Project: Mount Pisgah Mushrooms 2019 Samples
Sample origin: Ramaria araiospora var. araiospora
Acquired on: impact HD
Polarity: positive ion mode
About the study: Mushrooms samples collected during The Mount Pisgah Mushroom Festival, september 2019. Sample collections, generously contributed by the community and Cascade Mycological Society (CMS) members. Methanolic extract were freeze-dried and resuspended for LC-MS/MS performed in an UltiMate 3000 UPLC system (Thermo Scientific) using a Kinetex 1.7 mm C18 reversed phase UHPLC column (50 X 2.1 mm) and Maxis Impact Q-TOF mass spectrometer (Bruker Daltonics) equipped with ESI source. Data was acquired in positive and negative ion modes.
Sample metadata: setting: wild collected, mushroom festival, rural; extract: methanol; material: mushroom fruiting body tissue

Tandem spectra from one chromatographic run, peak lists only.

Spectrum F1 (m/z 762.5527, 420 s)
184.054 14
185.055 1
480.292 1
760.590 1
762.553 100

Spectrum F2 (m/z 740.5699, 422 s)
95.057 5
96.053 7
120.940 6
163.987 7
243.194 12
260.223 100
261.225 25
262.234 4
278.234 8
300.278 16
378.332 6
396.339 11
397.342 5
461.200 16
530.489 6
542.490 21
543.494 12
544.506 9
560.506 20
561.507 5
575.506 10
597.484 8
599.508 5
601.523 5
621.475 6
722.560 4
738.504 5
738.628 9

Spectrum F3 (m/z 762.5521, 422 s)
184.054 100
185.056 6
760.588 8
762.553 32

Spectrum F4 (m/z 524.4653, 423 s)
121.075 3
233.210 3
245.211 4
250.237 14
251.240 4
262.239 100
263.242 24
280.250 14
281.255 4
488.444 3

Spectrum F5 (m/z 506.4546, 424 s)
109.075 5
133.075 4
244.211 4
245.210 5
250.237 23
251.242 4
262.239 100
263.242 21
280.250 16
488.447 4

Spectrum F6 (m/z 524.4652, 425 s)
94.036 3
250.238 14
262.239 100
263.242 20
280.250 14

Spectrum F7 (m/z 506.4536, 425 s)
94.037 4
244.209 3
250.239 13
262.239 100
263.241 24
280.251 16
281.255 6

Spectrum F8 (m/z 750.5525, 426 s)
468.287 1
750.552 100

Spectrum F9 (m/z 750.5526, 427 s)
468.287 1
750.552 100

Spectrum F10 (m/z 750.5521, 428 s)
468.291 1
750.551 100

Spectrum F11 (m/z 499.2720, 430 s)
123.015 6
144.073 5
176.043 6
497.268 11
497.383 11
499.273 100

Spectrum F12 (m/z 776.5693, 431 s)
184.053 8
277.202 2
278.210 1
351.244 1
495.308 1
589.481 4
590.487 1
756.558 1
773.549 1
776.568 100

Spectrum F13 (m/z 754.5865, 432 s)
147.094 4
184.055 6
245.212 3
257.212 14
258.213 4
262.237 5
274.239 100
275.242 20
276.246 3
292.252 12
293.254 4
300.277 17
301.282 5
338.295 5
366.329 4
396.341 13
397.345 6
556.506 32
557.512 16
558.519 8
574.517 15
575.520 11
599.501 7
736.573 11
737.579 7
751.553 8
752.560 4

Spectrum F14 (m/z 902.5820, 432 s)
188.073 6
220.020 8
263.225 4
268.046 4
286.056 4
304.066 3
599.504 100
600.507 43
601.510 11
818.536 4
819.532 5

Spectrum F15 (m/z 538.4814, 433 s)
96.052 4
109.074 3
121.077 4
133.076 4
135.094 3
244.211 12
245.214 3
247.227 4
253.030 4
259.229 9
262.241 3
264.257 8
276.256 100
277.258 15
282.267 16
283.267 3
294.265 10
295.274 4
309.096 4
340.278 5
365.160 5
499.270 7
502.454 4
520.463 3

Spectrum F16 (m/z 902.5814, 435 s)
152.049 4
188.073 4
220.019 8
263.226 5
286.056 5
304.065 4
599.503 100
600.507 43
601.510 11
818.537 8
902.583 4

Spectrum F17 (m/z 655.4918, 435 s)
139.054 3
181.063 3
282.263 3
285.805 2
301.204 2
303.224 2
319.216 9
337.263 6
338.267 3
375.237 6
487.310 2
653.335 3
653.423 8
653.472 14
655.493 100

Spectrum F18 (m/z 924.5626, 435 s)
163.986 5
184.053 4
206.000 15
228.072 5
290.027 37
308.039 11
310.058 3
326.051 100
327.054 9
328.053 4
599.504 10
621.481 14
622.492 8
719.464 15
720.467 9
755.412 3
762.507 4
763.497 4
782.568 4
804.516 4
888.551 7
889.539 5
906.558 4
920.744 13
921.747 11
922.622 4
922.755 7
924.566 44

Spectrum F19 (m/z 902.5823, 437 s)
123.092 3
184.056 5
220.019 7
263.223 6
286.060 3
304.068 6
599.503 100
600.505 49
601.507 12
764.572 25
765.573 10
818.546 5
866.552 4
902.587 6

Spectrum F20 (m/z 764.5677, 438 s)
184.054 1
764.567 100

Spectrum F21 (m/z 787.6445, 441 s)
111.090 4
133.074 3
184.054 49
191.157 3
233.215 6
245.210 17
246.213 5
262.238 100
263.242 30
264.246 4
280.252 15
300.278 25
301.279 4
338.297 7
342.295 4
366.324 10
378.333 4
396.339 21
397.344 3
532.508 5
544.510 52
545.513 25
546.518 9
547.531 5
562.518 31
563.522 19
724.573 36
725.576 13

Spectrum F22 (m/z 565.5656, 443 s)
281.282 22
282.266 93
283.270 22
299.294 20
300.296 6
309.315 17
310.300 100
311.302 21
327.328 27
328.328 5
565.568 9

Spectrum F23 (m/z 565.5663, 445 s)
281.282 21
282.267 100
283.270 21
299.294 25
300.295 5
309.316 15
310.300 99
311.301 22
312.306 4
327.327 23
328.328 5
565.565 8

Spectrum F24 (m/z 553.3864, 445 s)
145.057 3
237.096 3
263.184 6
276.256 5
298.333 4
312.166 4
313.170 100
314.172 16
315.171 5
389.152 4
550.626 36
551.354 46
551.634 24
553.385 36

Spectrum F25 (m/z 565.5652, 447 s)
281.282 17
282.267 98
283.270 18
299.295 24
300.299 7
309.314 21
310.300 100
311.304 26
312.305 4
327.327 27
328.328 8
565.565 9

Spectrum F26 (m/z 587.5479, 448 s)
118.062 1
123.016 1
176.046 1
191.017 1
393.793 1
585.489 1
586.042 1
587.549 100

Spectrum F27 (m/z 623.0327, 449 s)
125.966 4
269.924 4
289.930 4
290.915 6
331.943 10
351.950 6
393.962 19
395.958 4
413.968 10
415.967 8
455.983 18
457.979 6
475.987 15
477.986 30
540.004 82
541.005 9
558.015 25
623.031 100

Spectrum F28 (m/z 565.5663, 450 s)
90.948 4
173.991 4
175.038 3
281.281 20
282.267 100
283.269 15
299.291 19
300.297 9
309.314 21
310.299 68
311.303 23
327.328 31
328.332 7
562.413 3
563.345 5
563.394 6
563.519 3
565.559 7

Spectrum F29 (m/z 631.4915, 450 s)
80.917 9
86.068 5
123.052 5
184.960 5
221.096 5
337.268 8
628.502 6
629.475 35
629.547 11
631.491 100

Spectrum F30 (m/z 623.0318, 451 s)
274.917 4
331.945 9
333.940 5
351.949 10
353.944 6
393.964 22
411.971 4
413.969 7
415.967 16
455.981 15
457.984 4
475.988 18
477.986 29
540.005 93
541.003 9
558.014 26
559.014 4
623.033 100

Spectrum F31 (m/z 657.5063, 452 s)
133.062 3
162.029 4
319.213 11
320.215 3
339.182 3
339.278 4
375.243 5
376.237 4
655.375 7
655.491 22
657.507 100

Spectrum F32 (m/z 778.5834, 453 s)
133.078 1
146.961 1
184.053 2
261.208 1
313.217 1
437.207 1
496.323 1
499.274 1
599.501 1
600.516 1
660.463 1
778.584 100

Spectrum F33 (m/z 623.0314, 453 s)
269.922 4
289.929 5
290.912 4
291.926 6
329.948 5
331.946 6
333.936 4
351.949 4
393.966 19
413.971 10
415.965 9
416.954 5
455.983 17
457.983 5
475.993 13
477.985 31
540.003 85
541.009 10
558.013 23
560.016 4
623.031 100

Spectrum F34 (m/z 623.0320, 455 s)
125.967 4
269.930 4
289.933 5
290.912 6
291.929 4
331.944 12
351.955 4
353.947 4
393.964 18
395.957 4
413.969 10
415.968 8
455.984 13
457.979 9
475.990 20
477.984 35
540.003 76
541.009 6
558.014 22
623.031 100

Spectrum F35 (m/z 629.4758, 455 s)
123.055 3
133.993 4
190.883 4
277.204 5
281.282 5
310.298 6
317.198 11
318.206 4
319.213 4
341.191 3
373.230 7
595.424 4
627.433 4
627.528 6
629.476 100

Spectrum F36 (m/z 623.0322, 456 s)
125.965 5
269.925 5
289.929 4
289.993 4
290.915 4
309.938 4
329.949 6
331.945 9
333.936 4
351.951 7
373.951 5
393.962 16
395.961 4
413.971 13
415.968 12
455.984 18
457.977 6
475.991 15
477.987 23
478.985 6
540.004 89
541.005 15
558.016 30
559.017 4
620.433 5
621.431 5
623.031 100

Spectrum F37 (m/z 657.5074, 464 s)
123.018 3
124.022 2
137.035 2
299.298 2
319.211 6
339.278 2
375.241 5
460.290 2
654.473 2
655.371 3
655.415 3
655.490 3
657.508 100

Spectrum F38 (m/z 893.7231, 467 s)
226.953 4
452.325 3
597.470 6
600.497 3
613.484 6
614.486 4
637.479 7
638.502 5
722.478 4
744.469 4
891.709 6
893.728 100

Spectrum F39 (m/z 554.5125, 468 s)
224.220 22
225.222 6
236.221 100
237.224 20
254.234 14
313.170 3
518.483 5
551.352 14
551.628 7
552.356 8

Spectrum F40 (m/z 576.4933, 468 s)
109.077 5
123.092 4
184.870 6
184.958 6
242.835 4
277.087 4
515.395 4
573.415 4
573.515 7
574.508 5
576.493 100

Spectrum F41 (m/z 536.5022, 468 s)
122.070 6
123.076 5
133.994 5
184.962 13
193.069 6
211.072 5
224.221 25
234.206 9
236.222 100
237.224 8
254.233 17
255.238 5
256.250 6
262.236 8
281.281 10
282.267 42
283.266 12
299.296 16
363.782 9
381.786 10
408.780 6
421.218 5
488.012 6
499.268 7
506.499 9
518.503 5
533.348 5
534.483 14

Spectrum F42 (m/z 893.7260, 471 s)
191.010 4
191.056 4
319.211 7
321.224 5
575.495 6
637.481 12
731.408 4
891.585 4
891.660 5
891.699 5
893.723 100

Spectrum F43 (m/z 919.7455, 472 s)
140.057 3
319.212 12
600.494 4
637.478 12
638.485 5
639.485 4
749.483 3
917.730 19
919.741 100

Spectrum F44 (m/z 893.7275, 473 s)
261.205 4
319.208 4
575.498 3
614.489 4
637.482 14
722.466 3
891.599 6
893.726 100

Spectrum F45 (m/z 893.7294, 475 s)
263.215 3
319.214 5
597.484 4
613.479 6
637.482 3
891.708 5
893.728 100

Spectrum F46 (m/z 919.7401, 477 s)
202.028 3
266.854 3
301.202 4
319.218 7
623.502 5
637.491 6
638.492 4
639.499 4
917.635 6
917.722 29
919.745 100

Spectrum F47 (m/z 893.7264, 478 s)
319.208 6
372.087 4
399.107 4
598.488 7
613.467 5
614.492 4
615.500 4
616.494 4
637.480 6
638.484 5
891.725 5
893.724 100

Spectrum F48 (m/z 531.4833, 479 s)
162.028 7
176.037 3
184.867 4
184.958 7
191.021 3
529.357 7
529.422 7
531.482 100

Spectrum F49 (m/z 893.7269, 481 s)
137.031 3
176.009 3
317.196 5
319.215 11
341.194 3
576.504 4
637.478 7
891.718 8
893.728 100

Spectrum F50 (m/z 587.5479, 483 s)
158.944 4
162.028 9
163.037 4
176.044 6
184.962 4
209.066 3
217.065 3
247.192 4
281.122 3
431.228 3
558.024 4
587.547 100

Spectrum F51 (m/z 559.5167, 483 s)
70.032 4
83.058 5
95.057 8
109.072 5
133.994 7
140.041 4
162.973 5
184.959 4
226.234 6
238.237 32
239.240 3
256.248 34
257.251 9
265.236 4
283.257 4
300.276 6
307.137 4
324.000 5
520.509 8
521.500 4
538.517 44
539.518 17
540.525 6
557.362 3
557.437 10
557.535 4
559.516 100
